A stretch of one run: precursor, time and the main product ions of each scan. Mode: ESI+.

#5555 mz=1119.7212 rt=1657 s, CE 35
637.473	0.089
645.550	0.184
777.427	0.057
828.069	0.247
885.224	0.105
957.343	1.000
958.872	0.598
1042.309	0.268

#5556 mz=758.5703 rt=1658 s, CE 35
281.104	1.000
372.323	0.312
429.117	0.254
470.194	0.324
475.044	0.602
478.293	0.255
492.442	0.275
496.297	0.795
502.778	0.630
546.337	0.350
654.320	0.532
662.055	0.316
677.370	0.362
682.091	0.461
702.498	0.303
705.270	0.331
730.769	0.240
740.375	0.614

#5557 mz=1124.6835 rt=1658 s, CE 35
864.544	0.024
899.439	0.023
995.511	0.079
1038.597	0.047
1065.745	0.183
1066.608	1.000
1067.579	0.040
1096.644	0.030
1105.973	0.037
1106.648	0.268

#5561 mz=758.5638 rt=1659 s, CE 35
251.272	0.156
330.084	0.506
397.288	0.277
478.437	0.467
492.264	0.201
502.547	1.000
530.680	0.143
573.035	0.227
573.807	0.232
575.498	0.261
579.161	0.146
596.470	0.383
611.993	0.138
621.066	0.142
657.210	0.171
660.593	0.185
740.297	0.500
741.127	0.110

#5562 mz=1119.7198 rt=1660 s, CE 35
404.851	0.173
518.146	0.283
611.517	0.148
645.725	0.243
908.797	0.213
909.649	1.000
957.812	0.525
989.015	0.374
990.568	0.535
1009.605	0.316
1021.784	0.588
1063.877	0.181
1101.579	0.702

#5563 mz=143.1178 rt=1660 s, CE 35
99.049	0.023
102.020	0.238
125.103	1.000
134.170	0.057

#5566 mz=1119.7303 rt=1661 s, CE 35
532.138	0.701
667.490	0.758
702.099	0.455
706.521	1.000
887.151	0.468
1044.316	0.658
1065.191	0.325
1102.695	0.983

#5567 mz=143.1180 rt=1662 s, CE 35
68.961	0.026
71.075	0.042
80.950	0.021
102.038	0.268
107.043	0.036
115.079	0.050
125.085	1.000
131.068	0.035

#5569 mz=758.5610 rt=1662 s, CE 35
281.012	0.293
311.037	0.235
330.080	0.350
415.407	0.224
429.148	0.339
483.213	0.251
496.378	0.644
502.521	0.794
553.407	0.625
573.451	0.253
577.977	0.278
582.599	0.484
596.233	1.000
611.324	0.310
634.281	0.333
655.050	0.676
707.978	0.306
740.263	0.227

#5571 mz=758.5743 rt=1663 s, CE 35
267.211	0.326
281.210	0.565
282.922	0.177
325.015	0.182
330.216	0.792
375.006	0.265
409.259	0.194
416.487	0.185
448.439	0.213
475.299	0.211
478.391	0.163
502.512	1.000
596.367	0.196
604.696	0.201
617.857	0.423
692.460	0.172
740.242	0.450
742.902	0.325

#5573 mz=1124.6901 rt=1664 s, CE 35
995.592	0.073
1038.622	0.042
1065.695	0.210
1066.637	1.000
1067.692	0.048
1096.737	0.031
1105.821	0.038
1106.651	0.273

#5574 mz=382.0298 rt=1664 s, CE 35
313.910	1.000

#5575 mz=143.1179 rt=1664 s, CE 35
71.076	0.038
101.917	0.245
125.025	1.000

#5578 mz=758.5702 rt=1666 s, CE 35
280.988	0.509
326.400	0.399
342.379	0.317
478.173	0.317
496.437	0.476
502.556	0.516
520.290	0.225
559.835	0.545
573.436	0.226
596.092	0.515
607.380	0.220
658.601	0.767
660.911	0.180
705.207	0.286
712.352	0.190
723.158	0.299
737.070	0.226
740.387	1.000

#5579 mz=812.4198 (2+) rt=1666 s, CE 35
666.427	0.105
667.354	0.130
680.257	0.269
681.117	0.681
681.940	0.126
723.899	0.196
737.055	0.795
737.807	1.000
738.476	0.277
789.425	0.440
794.610	0.222
802.817	0.092
1067.463	0.106
1165.536	0.141
1166.572	0.184
1167.602	0.204
1223.562	0.102
1224.475	0.063

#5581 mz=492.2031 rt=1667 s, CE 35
201.055	0.030
293.203	0.020
325.096	0.627
337.134	0.228
355.019	0.074
462.147	1.000

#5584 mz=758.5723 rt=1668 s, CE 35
265.246	0.285
281.203	0.665
410.863	0.373
478.326	0.790
496.305	0.526
502.208	1.000
547.948	0.489
549.637	0.464
578.464	0.260
590.023	0.276
596.065	0.979
603.330	0.327
611.091	0.562
612.211	0.319
694.381	0.276
717.079	0.435
740.456	0.845
741.642	0.580

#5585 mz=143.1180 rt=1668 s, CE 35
71.077	0.058
83.107	0.027
96.978	0.071
102.056	0.237
125.072	1.000

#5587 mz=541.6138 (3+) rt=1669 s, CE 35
482.430	0.021
491.584	0.179
497.960	0.050
509.967	0.128
525.891	0.089
583.029	0.024
680.210	0.053
680.868	0.026
736.742	1.000
737.422	0.247

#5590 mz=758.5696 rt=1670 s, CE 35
221.278	0.310
249.158	0.249
287.238	0.347
330.201	0.275
344.222	0.214
429.072	0.814
431.318	0.557
460.305	0.303
478.517	0.920
502.440	1.000
547.916	0.820
594.462	0.254
596.324	0.839
698.853	0.707
708.234	0.443
733.651	0.363
740.094	0.245
745.126	0.472

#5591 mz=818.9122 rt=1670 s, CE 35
472.288	0.167
571.347	0.093
642.290	0.073
666.017	0.219
680.052	1.000
722.426	0.173
723.192	0.076
728.027	0.078
736.250	0.566
736.913	0.502
744.513	0.150
764.151	0.092
777.796	0.521
778.555	0.349
786.341	0.851
787.089	0.911
801.073	0.408
809.264	0.083

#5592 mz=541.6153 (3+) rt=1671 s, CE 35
491.616	0.109
509.816	0.088
525.854	0.067
583.016	0.030
680.210	0.033
736.690	1.000
737.416	0.182

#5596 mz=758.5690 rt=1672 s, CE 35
281.127	0.331
341.023	0.419
393.080	0.671
425.327	0.533
470.348	0.193
478.459	0.739
502.262	1.000
502.905	0.399
564.175	0.632
583.393	0.166
596.405	0.269
611.398	0.142
636.160	0.202
667.974	0.174
683.101	0.213
699.658	0.671
730.388	0.184
740.566	0.713

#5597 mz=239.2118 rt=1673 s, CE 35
121.049	0.071
133.156	0.246
141.176	0.072
168.185	0.070
181.122	0.123
184.145	0.164
192.961	0.131
197.168	0.488
197.963	0.135
198.993	0.109
202.052	0.113
203.083	0.354
204.201	0.109
208.134	0.250
211.077	0.468
221.148	1.000
224.194	0.073
230.101	0.111

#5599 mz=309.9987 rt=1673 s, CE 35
175.054	0.031
177.008	0.041
180.150	0.021
202.093	0.093
204.099	0.188
208.008	0.043
209.130	0.058
210.196	0.027
211.110	0.028
239.979	0.026
244.009	0.250
244.985	0.037
246.053	0.532
247.128	0.089
267.910	0.362
281.958	1.000

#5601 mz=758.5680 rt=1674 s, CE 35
281.115	0.766
299.012	0.271
301.346	0.185
331.348	0.218
341.066	0.472
428.854	0.172
496.431	0.816
502.439	1.000
576.818	0.399
596.255	0.382
612.726	0.428
629.305	0.303
650.820	0.678
683.233	0.890
712.589	0.209
722.153	0.294
739.971	0.249
740.957	0.167

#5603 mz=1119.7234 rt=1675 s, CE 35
920.836	0.994
1058.234	1.000
1073.309	0.333
1091.476	0.754
1092.660	0.709

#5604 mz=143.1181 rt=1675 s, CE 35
71.083	0.027
102.012	0.203
107.105	0.035
115.126	0.035
125.056	1.000

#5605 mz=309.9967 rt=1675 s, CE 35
175.009	0.028
177.062	0.039
180.117	0.025
201.924	0.084
204.049	0.178
208.155	0.029
209.115	0.071
210.082	0.033
211.038	0.031
239.905	0.041
244.059	0.246
245.148	0.063
246.088	0.504
247.042	0.078
267.932	0.391
282.017	1.000

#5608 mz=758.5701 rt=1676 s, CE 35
295.320	0.252
325.130	0.308
371.384	0.308
381.165	0.272
462.030	0.281
471.198	0.315
496.240	0.592
502.513	1.000
549.656	0.270
575.372	0.297
578.495	0.314
585.143	0.305
596.329	0.218
684.176	0.397
703.913	0.759
722.394	0.315
736.156	0.388
745.313	0.262

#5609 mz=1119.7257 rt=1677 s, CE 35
583.550	0.517
907.429	0.251
938.881	1.000
957.334	0.897

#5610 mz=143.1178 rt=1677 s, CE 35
69.079	0.021
71.051	0.032
97.007	0.094
100.024	0.020
102.018	0.262
120.085	0.022
125.010	1.000
131.168	0.021

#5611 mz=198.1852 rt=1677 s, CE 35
67.048	0.190
69.084	0.933
79.069	0.257
81.112	0.842
91.128	0.070
95.083	0.970
99.132	0.039
102.097	0.064
107.113	0.904
111.031	0.637
121.135	1.000
128.145	0.488
135.180	0.209
138.091	0.066
139.135	0.175
156.155	0.281
157.083	0.073
180.159	0.333

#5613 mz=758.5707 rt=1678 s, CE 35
248.823	0.356
265.115	0.371
447.523	0.397
457.156	0.298
468.401	0.586
478.420	0.685
502.392	1.000
572.876	0.460
573.554	0.488
598.564	0.560
604.403	0.452
668.237	0.739
669.386	0.397
672.445	0.550
680.766	0.927
681.559	0.542
711.675	0.783
740.199	0.857

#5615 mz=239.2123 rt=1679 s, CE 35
133.112	0.403
153.072	0.272
157.192	0.327
164.846	0.149
165.980	0.152
167.845	0.126
177.006	0.240
195.080	0.558
197.247	1.000
198.037	0.206
201.944	0.117
203.155	0.287
206.141	0.171
210.251	0.118
211.258	0.603
212.193	0.116
222.981	0.209
230.244	0.183

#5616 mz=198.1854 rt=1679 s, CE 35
83.111	1.000
85.107	0.084
91.103	0.032
96.032	0.051
106.041	0.021
109.113	0.158
111.095	0.335
112.081	0.027
121.157	0.484
125.120	0.146
128.105	0.249
135.179	0.118
139.178	0.105
140.150	0.031
180.218	0.195

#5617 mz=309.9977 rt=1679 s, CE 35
175.029	0.024
177.026	0.047
180.032	0.030
202.056	0.098
204.060	0.167
208.036	0.038
209.226	0.063
210.201	0.028
211.157	0.033
218.023	0.022
244.027	0.252
245.260	0.061
246.045	0.532
247.147	0.073
267.954	0.472
281.981	1.000
291.273	0.020

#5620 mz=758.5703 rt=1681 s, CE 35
281.024	0.694
310.158	0.189
332.774	0.508
496.176	1.000
502.537	0.708
544.323	0.187
546.368	0.237
570.225	0.243
586.789	0.246
596.148	0.291
600.683	0.227
611.832	0.393
660.142	0.173
671.246	0.375
728.057	0.564
731.090	0.183
740.448	0.364
748.110	0.406

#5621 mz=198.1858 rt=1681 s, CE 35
69.082	0.450
81.083	0.507
83.051	1.000
84.049	0.050
85.071	0.065
91.105	0.048
93.067	0.396
96.081	0.087
100.104	0.200
105.134	0.025
109.082	0.139
110.034	0.065
114.101	0.285
124.066	0.055
125.151	0.156
135.071	0.086
139.176	0.106
180.142	0.126

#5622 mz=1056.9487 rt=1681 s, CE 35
437.457	0.720
556.282	0.270
626.413	0.106
731.511	0.115
828.512	0.201
919.797	0.344
966.943	1.000
1028.538	0.387

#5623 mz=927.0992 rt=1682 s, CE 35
310.068	0.438
427.198	0.240
581.277	0.171
592.183	0.154
599.190	0.254
603.044	0.191
674.032	0.206
718.799	0.448
736.126	0.592
745.471	0.154
755.879	0.289
764.749	0.875
780.209	0.289
807.515	0.168
866.573	0.200
890.070	0.208
890.992	0.322
908.159	1.000

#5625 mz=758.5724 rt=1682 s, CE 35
263.324	0.186
281.243	0.676
330.218	0.362
341.303	0.169
355.098	0.271
389.360	0.298
429.168	0.786
496.230	0.355
502.469	1.000
516.924	0.215
553.817	0.467
571.286	0.273
573.654	0.235
575.759	0.558
578.096	0.312
596.065	0.715
722.382	0.233
740.057	0.268

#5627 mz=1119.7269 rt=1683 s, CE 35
762.229	0.926
880.890	1.000
903.449	0.706

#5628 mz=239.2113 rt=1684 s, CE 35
76.890	0.164
133.163	0.550
143.907	0.148
147.077	0.151
150.835	0.150
167.187	0.173
179.103	0.224
181.107	0.499
183.115	0.379
193.146	0.148
195.120	0.190
197.252	1.000
203.078	0.229
204.977	0.348
208.043	0.143
211.170	0.431
221.166	0.601
230.790	0.165

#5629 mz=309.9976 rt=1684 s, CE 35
114.141	0.024
175.091	0.026
176.969	0.056
202.071	0.083
203.986	0.155
208.043	0.044
209.057	0.051
210.085	0.029
211.148	0.038
225.129	0.025
240.050	0.028
244.016	0.274
245.239	0.058
246.029	0.532
247.152	0.081
267.939	0.395
282.052	1.000
291.237	0.035

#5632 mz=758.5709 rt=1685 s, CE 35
280.975	0.273
330.131	0.170
438.798	0.272
478.465	0.281
496.563	0.660
502.252	1.000
547.528	0.176
573.463	0.290
583.399	0.381
596.401	0.576
597.537	0.206
610.961	0.403
660.001	0.498
677.184	0.201
690.497	0.226
714.264	0.312
736.019	0.218
743.869	0.260

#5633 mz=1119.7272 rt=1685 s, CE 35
500.204	0.317
746.014	0.747
759.363	0.344
939.341	0.110
957.401	0.715
1006.442	0.264
1059.564	1.000
1060.580	0.526

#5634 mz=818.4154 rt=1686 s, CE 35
472.302	0.080
571.198	0.055
642.390	0.038
665.859	0.095
680.042	0.407
687.855	0.032
688.518	0.033
722.660	0.136
727.419	0.036
736.519	0.608
744.097	0.067
756.082	0.035
777.405	0.061
778.168	0.408
786.622	1.000
787.654	0.033
800.728	0.044
801.414	0.108

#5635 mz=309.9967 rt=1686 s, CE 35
175.035	0.038
177.113	0.062
180.166	0.034
202.110	0.079
204.089	0.159
208.097	0.057
209.157	0.051
210.221	0.027
211.081	0.029
224.955	0.021
240.005	0.034
244.106	0.280
245.018	0.047
246.008	0.648
247.029	0.068
268.048	0.378
282.010	1.000
291.203	0.027

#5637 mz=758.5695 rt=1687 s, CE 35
269.218	0.141
275.756	0.120
281.195	0.135
469.318	0.204
478.299	0.264
488.099	0.147
502.613	1.000
553.583	0.735
586.335	0.126
596.508	0.313
599.686	0.127
613.848	0.230
629.278	0.127
676.719	0.326
722.438	0.110
736.722	0.223
739.872	0.156
740.638	0.269

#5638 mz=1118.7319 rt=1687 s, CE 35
918.900	0.761
956.267	1.000
1030.683	0.892

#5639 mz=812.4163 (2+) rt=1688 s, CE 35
666.558	0.114
667.551	0.090
679.907	0.054
680.576	0.265
681.297	0.323
682.011	0.088
723.074	0.064
723.922	0.109
737.104	0.515
737.913	1.000
789.317	0.228
789.984	0.079
794.660	0.143
1165.524	0.090
1166.539	0.133
1167.569	0.101
1222.529	0.061
1224.524	0.068

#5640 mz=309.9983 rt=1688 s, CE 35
174.902	0.033
177.144	0.051
180.118	0.022
202.027	0.085
204.123	0.191
208.039	0.047
209.058	0.064
210.093	0.028
211.109	0.037
225.032	0.023
240.042	0.033
244.096	0.281
246.124	0.535
247.186	0.101
268.003	0.385
282.026	1.000

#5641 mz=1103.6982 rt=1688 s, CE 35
357.412	0.092
393.392	0.113
485.359	0.171
486.253	0.326
487.217	0.111
609.414	0.082
647.498	0.103
648.458	0.209
649.164	0.269
665.642	0.718
666.355	0.860
667.159	1.000
893.384	0.087
990.574	0.119
1044.818	0.096
1045.594	0.148
1075.264	0.118
1085.538	0.614

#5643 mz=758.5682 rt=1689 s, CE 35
281.180	0.576
341.239	0.313
429.126	0.396
478.426	0.482
496.297	0.997
502.526	0.480
553.494	0.289
554.446	0.447
573.573	0.736
596.327	1.000
597.282	0.237
608.418	0.331
612.299	0.382
659.990	0.285
678.863	0.242
709.997	0.382
728.058	0.324
741.262	0.218

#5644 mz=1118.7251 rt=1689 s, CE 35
665.205	0.140
701.705	0.357
777.442	0.270
791.972	0.276
795.598	0.646
837.973	0.365
973.821	1.000
1002.872	0.069
1081.517	0.317
1100.295	0.258

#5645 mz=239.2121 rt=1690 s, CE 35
76.928	0.145
92.922	0.174
101.053	0.218
131.030	0.519
153.120	0.196
159.123	0.282
163.091	0.458
167.004	0.260
176.033	0.184
176.792	0.141
179.183	0.837
181.208	0.125
183.151	0.254
196.934	0.674
198.075	0.257
203.163	0.702
221.060	1.000
229.941	0.409

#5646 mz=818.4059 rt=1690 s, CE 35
308.182	0.031
472.414	0.050
642.352	0.041
666.094	0.124
673.850	0.029
680.008	0.414
687.972	0.074
722.653	0.119
727.599	0.030
736.437	0.550
744.219	0.113
777.810	0.403
778.469	0.106
786.558	1.000
800.652	0.061
801.270	0.088
801.894	0.035
808.426	0.044

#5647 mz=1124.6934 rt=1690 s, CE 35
995.065	0.022
995.691	0.047
1038.717	0.030
1066.576	1.000
1067.688	0.038
1096.559	0.037
1106.604	0.235

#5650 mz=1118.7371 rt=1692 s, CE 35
690.492	0.236
740.240	0.249
758.438	0.121
793.650	0.284
806.571	0.267
930.903	1.000
956.385	0.355
1058.456	0.167

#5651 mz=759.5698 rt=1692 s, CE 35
233.185	0.322
281.196	0.737
320.192	0.281
341.959	0.366
497.369	0.392
502.285	0.434
503.362	0.385
532.263	0.387
587.314	0.241
597.368	1.000
615.390	0.356
630.603	0.428
662.390	0.339
698.495	0.942
701.554	0.369
740.442	0.394
741.319	0.284
742.418	0.293

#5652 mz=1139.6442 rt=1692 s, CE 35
1010.533	0.047
1053.584	0.039
1081.490	1.000
1082.665	0.028
1111.557	0.025
1121.550	0.398

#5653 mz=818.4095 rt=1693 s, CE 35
472.126	0.110
571.221	0.070
665.929	0.159
679.765	0.386
680.382	0.197
687.633	0.078
722.324	0.065
722.971	0.058
727.692	0.049
736.264	0.520
736.947	0.260
744.269	0.116
744.935	0.081
777.747	0.319
778.384	0.205
786.597	1.000
800.732	0.084
801.499	0.160

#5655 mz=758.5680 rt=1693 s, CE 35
281.136	1.000
432.224	0.244
484.856	0.248
496.015	0.396
502.492	0.591
503.163	0.239
562.925	0.372
577.908	0.833
578.631	0.247
596.497	0.463
607.556	0.338
637.677	0.324
642.292	0.224
643.165	0.194
677.199	0.399
700.979	0.268
713.828	0.884
740.556	0.284

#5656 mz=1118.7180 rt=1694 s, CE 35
537.527	0.246
549.534	0.160
779.204	0.438
794.284	0.854
795.832	1.000
906.249	0.634
1058.452	0.439
1086.053	0.246
1100.425	0.678

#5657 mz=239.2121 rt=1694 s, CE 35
105.939	0.112
133.089	0.339
141.089	0.115
142.961	0.257
166.156	0.168
175.989	0.203
179.057	0.118
181.204	0.130
195.174	0.465
197.180	0.713
198.035	0.371
202.976	1.000
204.077	0.432
206.188	0.205
208.000	0.396
209.086	0.103
221.136	0.521
229.950	0.216

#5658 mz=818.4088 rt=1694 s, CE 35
415.202	0.064
472.104	0.079
571.252	0.088
665.799	0.223
666.516	0.091
680.023	0.812
687.941	0.098
722.582	0.224
735.567	0.068
736.271	0.692
736.925	0.393
744.572	0.232
777.846	0.568
778.491	0.128
786.326	1.000
787.050	0.535
801.062	0.215
808.423	0.104

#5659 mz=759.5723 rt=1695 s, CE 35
281.235	0.721
282.179	0.224
369.290	0.197
467.359	0.414
479.475	1.000
520.228	0.482
521.199	0.284
554.599	0.709
584.320	0.467
588.509	0.237
596.699	0.323
604.883	0.284
624.216	0.234
642.904	0.296
675.421	0.525
711.413	0.229
723.312	0.224
741.075	0.512

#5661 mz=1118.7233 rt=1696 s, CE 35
750.186	0.392
823.328	0.472
949.203	0.310
955.939	0.285
987.290	0.232
1065.360	1.000
1100.423	0.180

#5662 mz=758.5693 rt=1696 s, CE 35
281.057	0.285
341.142	0.250
355.083	0.152
478.517	0.135
496.457	0.267
497.337	0.213
500.283	0.216
502.479	1.000
503.283	0.114
520.301	0.148
546.395	0.170
571.370	0.282
596.307	0.525
629.400	0.150
677.372	0.435
679.305	0.132
697.220	0.222
740.285	0.690

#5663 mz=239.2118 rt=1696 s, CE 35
87.106	0.115
89.022	0.185
125.140	0.192
133.040	0.394
135.113	0.112
154.104	0.185
159.028	0.121
166.984	0.287
168.090	0.271
171.099	0.442
177.085	0.193
191.198	0.478
192.998	0.804
195.045	0.579
202.103	0.144
203.977	0.194
210.968	0.950
221.216	1.000

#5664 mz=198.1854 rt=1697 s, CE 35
67.070	0.145
72.069	0.192
81.064	0.511
83.118	1.000
84.999	0.044
86.018	0.131
95.106	0.482
97.045	0.866
107.074	0.632
121.110	0.434
123.133	0.047
125.116	0.167
135.177	0.158
138.122	0.076
139.097	0.108
142.162	0.089
152.151	0.050
163.142	0.151

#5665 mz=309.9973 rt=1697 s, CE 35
175.096	0.028
177.013	0.069
202.121	0.094
204.006	0.188
208.086	0.050
209.126	0.061
210.143	0.025
211.055	0.029
225.003	0.023
240.076	0.029
244.048	0.280
245.287	0.081
246.021	0.560
247.122	0.073
267.952	0.385
282.016	1.000

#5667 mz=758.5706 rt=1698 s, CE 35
325.120	0.637
381.348	0.323
414.347	0.350
429.041	0.540
454.399	0.305
478.525	1.000
485.042	0.344
496.424	0.724
502.363	0.841
503.139	0.939
573.848	0.787
575.453	0.397
577.503	0.284
596.272	0.826
629.310	0.720
693.140	0.477
740.148	0.445
740.829	0.622

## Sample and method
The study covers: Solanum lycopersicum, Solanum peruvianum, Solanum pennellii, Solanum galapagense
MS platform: LTQ-FT (Thermo Fisher Scientific)
Run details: cultivar: LA3858; organism: Solanum peruvianum; tissue: fruit
Title: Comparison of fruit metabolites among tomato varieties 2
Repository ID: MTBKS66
